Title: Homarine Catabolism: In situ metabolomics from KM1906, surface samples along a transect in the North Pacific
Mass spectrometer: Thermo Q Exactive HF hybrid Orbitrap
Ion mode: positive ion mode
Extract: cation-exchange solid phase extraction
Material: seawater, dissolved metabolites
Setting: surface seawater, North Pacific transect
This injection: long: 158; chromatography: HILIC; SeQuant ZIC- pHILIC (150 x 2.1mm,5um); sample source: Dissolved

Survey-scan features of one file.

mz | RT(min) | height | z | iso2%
452.116 | 2.11 | 5.8e4 | - | -
256.202 | 2.11 | 5.3e4 | - | -
177.112 | 2.11 | 5.2e4 | - | -
364.072 | 2.11 | 4.7e4 | - | -
183.055 | 2.11 | 4.5e4 | - | -
451.426 | 2.11 | 3.8e4 | - | -
214.180 | 2.11 | 3.2e4 | - | -
445.000 | 2.11 | 3.2e4 | - | -
179.118 | 2.11 | 3.0e4 | - | -
288.290 | 2.11 | 2.8e4 | - | -
110.097 | 2.11 | 2.6e4 | - | -
453.344 | 2.11 | 2.6e4 | - | -
360.181 | 2.11 | 2.5e4 | - | -
182.139 | 2.13 | 9.4e4 | - | -
435.089 | 2.13 | 8.1e4 | - | -
286.012 | 2.13 | 7.1e4 | - | -
123.056 | 2.13 | 5.2e4 | - | -
275.233 | 2.13 | 4.5e4 | - | -
133.065 | 2.13 | 4.1e4 | - | -
278.196 | 2.13 | 4.0e4 | - | -
440.045 | 2.13 | 3.7e4 | - | -
286.212 | 2.13 | 3.5e4 | - | -
72.045 | 2.13 | 3.3e4 | - | -
235.075 | 2.13 | 3.3e4 | - | -
150.027 | 2.13 | 2.5e4 | - | -
77.039 | 2.13 | 2.3e4 | - | -
143.118 | 2.14 | 9.1e4 | - | -
490.058 | 2.14 | 7.2e4 | - | -
343.296 | 2.14 | 5.5e4 | - | -
312.229 | 2.14 | 4.1e4 | - | -
240.123 | 2.14 | 2.8e4 | - | -
196.087 | 2.14 | 2.2e4 | - | -
184.097 | 2.16 | 7.7e4 | - | -
136.100 | 2.16 | 5.7e4 | - | -
134.090 | 2.16 | 4.7e4 | - | -
82.053 | 2.16 | 3.9e4 | - | -
165.102 | 2.16 | 3.2e4 | - | -
288.113 | 2.16 | 2.3e4 | - | -
213.113 | 2.16 | 2.1e4 | - | -
122.060 | 2.17 | 5.6e4 | - | -
